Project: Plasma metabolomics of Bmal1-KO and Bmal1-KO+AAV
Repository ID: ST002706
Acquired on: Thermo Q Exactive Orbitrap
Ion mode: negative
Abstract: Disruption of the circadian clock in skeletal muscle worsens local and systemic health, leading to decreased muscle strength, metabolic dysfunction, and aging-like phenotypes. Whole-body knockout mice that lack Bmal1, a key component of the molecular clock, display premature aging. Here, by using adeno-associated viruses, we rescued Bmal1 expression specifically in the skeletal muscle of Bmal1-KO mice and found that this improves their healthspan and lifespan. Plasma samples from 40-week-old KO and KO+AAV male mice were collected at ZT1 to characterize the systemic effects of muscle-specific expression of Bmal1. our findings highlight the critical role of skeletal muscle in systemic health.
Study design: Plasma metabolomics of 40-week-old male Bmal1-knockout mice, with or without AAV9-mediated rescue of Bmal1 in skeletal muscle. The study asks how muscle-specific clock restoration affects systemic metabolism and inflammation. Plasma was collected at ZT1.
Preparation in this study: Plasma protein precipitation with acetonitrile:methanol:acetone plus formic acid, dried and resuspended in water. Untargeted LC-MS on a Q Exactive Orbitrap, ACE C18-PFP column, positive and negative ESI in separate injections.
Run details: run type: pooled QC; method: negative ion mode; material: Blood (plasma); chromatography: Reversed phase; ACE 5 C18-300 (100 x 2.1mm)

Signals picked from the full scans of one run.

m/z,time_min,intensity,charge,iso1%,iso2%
180.899,6.41,3.4e4,-,-,-
192.928,6.41,2.9e4,-,-,-
326.903,6.41,2.5e4,-,-,-
102.019,6.42,4.2e4,-,-,-
132.030,6.45,2.1e4,-,-,-
92.007,6.46,6.2e4,-,-,-
171.028,6.47,2.6e4,-,-,-
92.006,6.49,6.0e4,-,-,-
191.057,6.51,3.3e4,-,-,-
210.096,6.51,3.1e4,1,9,-
209.090,6.51,2.1e4,-,-,-
208.083,6.52,3.1e4,-,-,-
278.083,6.52,1.8e4,-,-,-
172.958,6.54,2.6e4,-,-,-
173.045,6.54,2.0e4,-,-,-
92.006,6.56,5.8e4,-,-,-
295.120,6.56,2.5e4,-,-,-
179.035,6.58,1.9e4,-,-,-
90.027,6.63,4.7e4,-,-,-
306.919,6.65,2.6e4,-,-,-
166.924,6.65,2.1e4,-,-,-
213.025,6.66,2.7e4,-,-,-
148.949,6.66,2.4e4,-,-,-
99.020,6.67,3.6e4,-,-,-
188.093,6.67,2.5e4,-,-,-
138.031,6.67,1.9e4,-,-,-
222.096,6.70,1.3e5,1,14,-
141.030,6.70,8.5e4,-,-,-
144.030,6.70,2.0e4,-,-,-
123.020,6.71,2.7e4,-,-,-
86.024,6.71,2.4e4,-,-,-
129.030,6.71,2.3e4,-,-,-
200.057,6.71,4.7e4,1,16,-
217.084,6.71,4.5e4,1,20,-
113.035,6.71,4.4e4,-,-,-
98.024,6.71,4.2e4,-,-,-
96.009,6.71,3.0e4,-,-,-
88.004,6.71,1.6e5,-,-,-
84.009,6.71,1.4e5,-,-,-
72.992,6.71,1.0e5,-,-,-
111.020,6.71,4.7e4,-,-,-
153.030,6.71,2.0e4,-,-,-
185.006,6.71,1.9e4,-,-,-
332.078,6.73,5.9e4,1,15,-
142.051,6.73,3.2e4,-,-,-
238.931,6.74,3.2e4,-,-,-
72.992,6.79,9.4e4,-,-,-
264.091,6.82,3.9e4,1,15,-
147.066,6.82,2.0e4,-,-,-
144.066,6.83,2.3e4,-,-,-
371.077,6.85,1.0e5,1,17,13
171.012,6.85,2.5e4,-,-,-
236.079,6.85,3.3e4,-,-,-
439.064,6.85,2.6e4,-,-,-
219.052,6.85,2.0e4,-,-,-
92.007,6.86,6.1e4,-,-,-
238.091,6.86,5.4e4,1,16,-
237.085,6.86,3.0e4,-,-,-
393.100,6.86,3.9e4,1,18,37
207.088,6.86,3.1e4,-,-,-
471.116,6.86,3.0e4,1,21,-
357.123,6.87,2.8e4,1,26,-
92.007,6.88,6.0e4,-,-,-
175.959,6.88,4.7e4,-,-,-
149.024,6.91,2.1e4,-,-,-
222.096,6.93,1.2e5,1,15,-
92.006,6.93,5.9e4,-,-,-
83.024,6.95,5.5e4,-,-,-
72.992,6.95,8.8e4,-,-,-
114.989,6.97,4.5e4,-,-,-
119.035,6.97,3.0e4,-,-,-
242.943,6.98,1.6e5,-,-,-
117.056,6.98,1.3e5,1,7,-
150.983,6.98,1.2e5,-,-,-
228.960,6.98,7.1e4,-,-,-
226.966,6.98,7.0e4,-,-,-
142.996,6.98,6.3e4,-,-,-
114.019,6.98,5.4e4,-,-,-
362.941,6.98,2.2e4,-,-,-
206.972,6.98,1.0e5,-,-,-
256.955,6.98,6.7e4,-,-,-
199.007,6.98,2.5e4,-,-,-
230.956,6.98,2.4e4,-,-,-
239.040,6.98,2.2e4,-,-,-
311.002,6.98,1.9e4,-,-,-
129.056,6.99,1.3e5,1,8,-
159.066,6.99,4.3e4,1,6,-
452.923,6.99,4.0e4,-,-,-
184.991,6.99,2.3e4,-,-,-
446.905,6.99,2.2e4,-,-,-
283.007,6.99,2.2e4,-,-,-
141.019,6.99,2.2e4,-,-,-
125.024,6.99,2.2e4,-,-,-
176.960,6.99,2.1e4,-,-,-
124.991,6.99,1.7e5,-,-,-
316.947,6.99,1.1e5,-,-,-
108.996,6.99,7.5e4,-,-,-
83.036,6.99,4.0e4,-,-,-
123.009,6.99,2.7e4,-,-,-
306.937,6.99,1.9e4,-,-,-
90.027,7.00,5.2e4,-,-,-
127.015,7.00,3.2e4,-,-,-
106.980,7.00,2.8e4,-,-,-
83.024,7.00,6.2e4,-,-,-
378.918,7.00,3.9e4,-,-,-
129.019,7.00,3.6e4,-,-,-
294.953,7.00,2.5e4,-,-,-
514.893,7.00,1.9e4,-,-,-
170.871,7.01,2.1e4,-,-,-
159.979,7.02,5.7e4,-,-,-
130.983,7.03,6.4e4,-,-,-
175.061,7.05,3.1e4,-,-,-
176.039,7.06,1.8e4,-,-,-
92.007,7.09,6.1e4,-,-,-
155.046,7.13,2.1e4,-,-,-
127.051,7.14,2.3e4,-,-,-
96.960,7.14,5.7e4,-,-,-
107.025,7.14,3.6e4,-,-,-
108.020,7.14,2.0e4,-,-,-
72.992,7.17,7.2e4,-,-,-
90.027,7.18,4.7e4,-,-,-
146.961,7.19,8.7e4,-,-,-
92.006,7.20,6.9e4,-,-,-
125.036,7.21,5.9e4,-,-,-
136.051,7.21,3.6e4,-,-,-
137.035,7.21,2.8e4,-,-,-
140.047,7.21,2.2e4,-,-,-
588.897,7.21,1.9e4,-,-,-
72.992,7.22,6.6e4,-,-,-
185.043,7.22,2.5e4,-,-,-
141.056,7.23,2.4e4,-,-,-
197.043,7.25,2.5e4,-,-,-
92.928,7.26,1.9e4,-,-,-
164.927,7.27,6.1e4,-,-,-
384.935,7.27,5.0e4,-,-,-
171.012,7.29,2.2e4,-,-,-
251.113,7.30,2.2e4,-,-,-
92.006,7.35,6.2e4,-,-,-
162.077,7.35,2.2e4,-,-,-
90.027,7.35,4.6e4,-,-,-
520.910,7.35,2.8e4,-,-,-
390.178,7.36,4.2e4,1,28,-
231.136,7.38,5.2e4,-,-,-
224.999,7.39,9.7e4,-,-,-
174.002,7.39,9.0e4,-,-,-
520.993,7.39,3.6e4,-,-,-
317.031,7.40,1.6e5,1,12,-
635.069,7.40,5.0e4,1,30,-
146.983,7.40,4.6e4,-,-,-
240.984,7.40,3.8e4,1,10,-
374.989,7.40,3.5e4,-,-,-
122.036,7.40,3.3e4,-,-,-
151.001,7.40,2.1e4,-,-,-
148.052,7.40,2.0e4,-,-,-
222.983,7.40,1.9e4,-,-,-
353.007,7.40,1.3e5,1,14,37
218.989,7.40,9.6e4,1,6,-
379.001,7.40,7.7e4,1,12,-
240.996,7.40,7.0e4,1,6,-
348.968,7.40,5.2e4,-,-,-
90.027,7.40,5.1e4,-,-,-
154.996,7.40,5.1e4,-,-,-
180.899,7.40,4.0e4,-,-,-
591.104,7.40,3.5e4,1,26,-
85.029,7.40,3.3e4,-,-,-
165.019,7.40,3.1e4,-,-,-
119.947,7.40,2.9e4,-,-,-
657.052,7.40,2.8e4,1,42,-
400.993,7.40,2.2e4,-,-,-
514.976,7.40,2.0e4,-,-,-
173.245,7.40,2.0e4,-,-,-
339.013,7.40,2.0e4,-,-,-
197.963,7.40,8.4e4,-,-,-
167.032,7.40,4.1e4,-,-,-
146.966,7.40,3.6e4,-,-,-
588.979,7.40,2.1e4,-,-,-
453.006,7.41,9.1e4,1,16,-
201.038,7.41,5.2e4,-,-,-
446.988,7.41,3.6e4,1,13,-
178.949,7.41,3.3e4,-,-,-
187.022,7.41,2.3e4,-,-,-
199.022,7.41,2.2e4,-,-,-
106.041,7.41,4.5e4,-,-,-
95.025,7.41,2.1e4,-,-,-
213.038,7.41,2.0e4,-,-,-
199.059,7.42,2.2e4,-,-,-
129.976,7.43,9.0e4,-,-,-
143.071,7.44,2.5e4,-,-,-
294.954,7.44,2.0e4,-,-,-
384.935,7.45,4.4e4,-,-,-
452.923,7.45,3.0e4,-,-,-
306.919,7.45,1.9e4,-,-,-
520.910,7.45,1.9e4,-,-,-
96.969,7.45,8.5e4,-,-,-
96.960,7.45,5.2e4,-,-,-
84.990,7.45,3.9e4,-,-,-
127.040,7.46,4.8e4,-,-,-
152.047,7.46,2.5e4,-,-,-
134.865,7.47,1.1e5,-,-,-
231.931,7.47,1.1e5,-,-,-
374.990,7.47,7.2e4,-,-,-
144.943,7.47,2.7e4,-,-,-
136.909,7.47,2.4e4,-,-,-
348.968,7.47,1.0e5,-,-,-
386.021,7.47,7.8e4,-,-,-
389.972,7.47,2.2e4,-,-,-
339.013,7.48,4.5e4,-,-,-
725.041,7.48,2.3e4,-,-,-
355.003,7.48,7.6e4,-,-,-
92.006,7.48,7.5e4,-,-,-
657.052,7.48,7.0e4,-,-,-
85.028,7.48,6.8e4,-,-,-
629.055,7.48,6.7e4,-,-,-
651.039,7.48,4.1e4,-,-,-
454.009,7.48,2.5e4,-,-,-
317.030,7.48,9.6e4,-,-,-
347.961,7.48,7.4e4,-,-,-
233.048,7.48,6.5e4,-,-,-
170.961,7.48,4.0e4,-,-,-
400.993,7.48,3.8e4,-,-,-
327.038,7.48,3.7e4,-,-,-
77.005,7.48,3.6e4,-,-,-
431.011,7.48,3.3e4,-,-,-
953.110,7.48,3.2e4,-,-,-
311.044,7.48,2.9e4,-,-,-
319.008,7.49,1.1e5,-,-,-
931.126,7.49,6.0e4,1,22,-
387.017,7.49,2.9e4,-,-,-
407.064,7.49,2.7e4,-,-,-
453.005,7.49,1.1e5,-,-,-
446.988,7.49,7.3e4,-,-,-
128.035,7.49,3.2e4,-,-,-
154.983,7.49,3.1e4,-,-,-
130.997,7.49,2.4e4,-,-,-
658.055,7.49,2.3e4,-,-,-
354.011,7.49,3.0e4,-,-,-
520.992,7.50,3.5e4,-,-,-
197.963,7.51,7.0e4,-,-,-
146.966,7.51,4.1e4,-,-,-
187.022,7.51,2.4e4,-,-,-
514.975,7.51,1.9e4,-,-,-
224.999,7.51,9.0e4,-,-,-
174.002,7.51,8.7e4,-,-,-
142.996,7.51,5.7e4,-,-,-
201.038,7.51,4.7e4,-,-,-
146.983,7.51,3.7e4,-,-,-
199.022,7.51,2.0e4,-,-,-
171.028,7.52,2.5e4,-,-,-
141.019,7.52,1.9e4,-,-,-
104.954,7.52,5.9e4,-,-,-
88.003,7.53,9.2e4,-,-,-
92.006,7.53,6.8e4,-,-,-
96.960,7.53,5.3e4,-,-,-
227.042,7.53,1.2e5,1,7,10
217.012,7.53,3.1e4,-,-,-
170.944,7.53,3.0e4,-,-,-
219.008,7.53,1.8e4,-,-,-
123.009,7.54,2.1e4,-,-,-
132.868,7.54,1.1e5,-,-,-
134.865,7.54,1.0e5,-,-,-
100.004,7.54,9.6e4,-,-,-
136.863,7.54,3.6e4,-,-,-
92.006,7.55,6.3e4,-,-,-
178.949,7.55,3.2e4,-,-,-
362.941,7.55,1.9e4,-,-,-
258.916,7.55,2.4e4,-,-,-
88.988,7.57,1.7e5,-,-,-
238.931,7.57,3.2e4,-,-,-
92.007,7.57,6.3e4,-,-,-
128.959,7.58,5.3e4,-,-,-
228.960,7.58,4.2e4,-,-,-
84.990,7.58,3.6e4,-,-,-
164.957,7.58,2.9e4,-,-,-
294.953,7.58,2.5e4,-,-,-
129.976,7.59,9.3e4,-,-,-
295.139,7.59,2.8e4,-,-,-
203.038,7.60,2.3e4,-,-,-
378.918,7.61,3.8e4,-,-,-
88.988,7.62,1.5e5,-,-,-
275.114,7.62,2.3e4,-,-,-
92.007,7.63,6.7e4,-,-,-
102.956,7.64,1.7e5,-,-,-
92.006,7.64,6.2e4,-,-,-
88.988,7.65,1.6e5,-,-,-
148.949,7.65,2.1e4,-,-,-
310.931,7.66,5.2e4,-,-,-
520.910,7.66,3.0e4,-,-,-
384.935,7.67,5.4e4,-,-,-
102.949,7.67,2.4e4,-,-,-
446.905,7.67,2.3e4,-,-,-
83.036,7.68,3.4e4,-,-,-
452.923,7.68,4.1e4,-,-,-
208.062,7.68,2.0e4,-,-,-
514.893,7.69,2.1e4,-,-,-
316.947,7.70,1.2e5,-,-,-
306.919,7.70,2.6e4,-,-,-
588.897,7.70,2.1e4,-,-,-
215.010,7.71,1.6e5,1,10,-
171.020,7.71,5.4e4,1,14,-
146.058,7.71,4.0e4,-,-,-
174.002,7.73,1.1e5,-,-,-
152.978,7.73,9.5e4,-,-,-
201.038,7.73,7.2e4,-,-,-
154.996,7.73,4.5e4,-,-,-
193.035,7.73,3.0e4,-,-,-
199.021,7.73,3.0e4,-,-,-
187.022,7.73,2.5e4,-,-,-
185.044,7.73,2.5e4,-,-,-
343.080,7.74,1.2e5,-,-,-
410.063,7.74,8.4e4,-,-,-
318.115,7.74,4.9e4,-,-,-
119.947,7.74,2.7e4,-,-,-
358.050,7.74,2.3e4,-,-,-
241.070,7.74,2.2e4,-,-,-
337.063,7.74,5.8e4,-,-,-
172.958,7.74,5.7e4,-,-,-
380.067,7.74,5.1e4,-,-,-
332.047,7.74,4.5e4,-,-,-
189.113,7.74,3.5e4,-,-,-
177.040,7.74,3.2e4,-,-,-
185.082,7.74,3.0e4,-,-,-
267.062,7.74,2.6e4,-,-,-
303.092,7.74,2.4e4,-,-,-
105.019,7.74,2.3e4,-,-,-
565.149,7.74,2.2e4,-,-,-
494.151,7.74,2.2e4,-,-,-
320.081,7.75,1.2e5,1,28,-
173.082,7.75,1.0e5,-,-,-
571.167,7.75,5.6e4,-,-,-
147.029,7.75,5.2e4,-,-,-
118.992,7.75,4.8e4,-,-,-
691.285,7.75,4.4e4,-,-,-
340.080,7.75,4.0e4,-,-,-
326.059,7.75,3.1e4,-,-,-
733.272,7.75,3.1e4,-,-,-
213.076,7.75,2.8e4,-,-,-
138.020,7.75,2.5e4,-,-,-
169.051,7.75,2.5e4,-,-,-
205.789,7.75,1.3e5,-,-,-
131.035,7.75,1.3e5,-,-,-
265.063,7.75,1.1e5,-,-,-
88.003,7.75,8.7e4,-,-,-
296.070,7.75,6.2e4,-,-,-
215.091,7.75,5.6e4,-,-,-
243.085,7.75,4.9e4,-,-,-
159.030,7.75,4.3e4,-,-,-
146.053,7.75,4.1e4,-,-,-
263.054,7.75,4.0e4,-,-,-
519.153,7.75,3.6e4,-,-,-
255.087,7.75,3.3e4,-,-,-
179.056,7.75,3.3e4,-,-,-
143.035,7.75,1.2e5,-,-,-
129.019,7.75,8.9e4,-,-,-
438.204,7.75,8.2e4,1,40,-
852.388,7.75,7.1e4,-,-,-
254.086,7.75,5.1e4,-,-,-
183.066,7.75,2.7e4,-,-,-
253.111,7.76,1.4e5,-,-,-
116.928,7.76,1.3e5,-,-,-
659.269,7.76,9.4e4,1,26,102
96.960,7.76,8.5e4,-,-,-
690.281,7.76,8.5e4,-,-,-
237.117,7.76,6.8e4,-,-,-
680.254,7.76,6.6e4,-,-,-
73.029,7.76,2.1e4,-,-,-
222.097,7.76,1.3e5,-,-,-
187.061,7.76,1.1e5,-,-,-
481.185,7.76,9.8e4,1,35,-
111.009,7.76,6.9e4,-,-,-
290.144,7.76,6.0e4,-,-,-
132.079,7.76,5.2e4,-,-,-
663.274,7.76,5.0e4,-,-,-
133.014,7.76,3.6e4,-,-,-
70.795,7.76,2.3e4,-,-,-
113.024,7.76,8.6e4,-,-,-
894.375,7.76,8.2e4,-,-,-
530.182,7.76,6.8e4,-,-,-
236.074,7.76,4.5e4,-,-,-
173.009,7.76,3.1e4,-,-,-
655.244,7.76,2.8e4,-,-,-
675.238,7.76,2.7e4,-,-,-
880.338,7.76,2.6e4,-,-,-
141.055,7.76,2.5e4,-,-,-
75.008,7.77,1.7e5,-,-,-
238.090,7.77,1.1e5,-,-,-
339.075,7.77,1.1e5,-,-,-
296.052,7.77,1.0e5,-,-,-
175.061,7.77,1.0e5,-,-,-
272.073,7.77,7.4e4,-,-,-
165.019,7.77,1.4e5,-,-,-
189.076,7.77,1.1e5,-,-,-
323.180,7.77,1.1e5,-,-,-
642.288,7.77,9.5e4,1,63,-
201.076,7.77,9.1e4,-,-,-
115.003,7.77,7.4e4,-,-,-
662.267,7.77,5.8e4,-,-,-
73.014,7.77,4.8e4,-,-,-
273.083,7.77,1.6e5,-,-,-
893.373,7.77,1.2e5,-,-,-
155.072,7.77,1.0e5,-,-,-
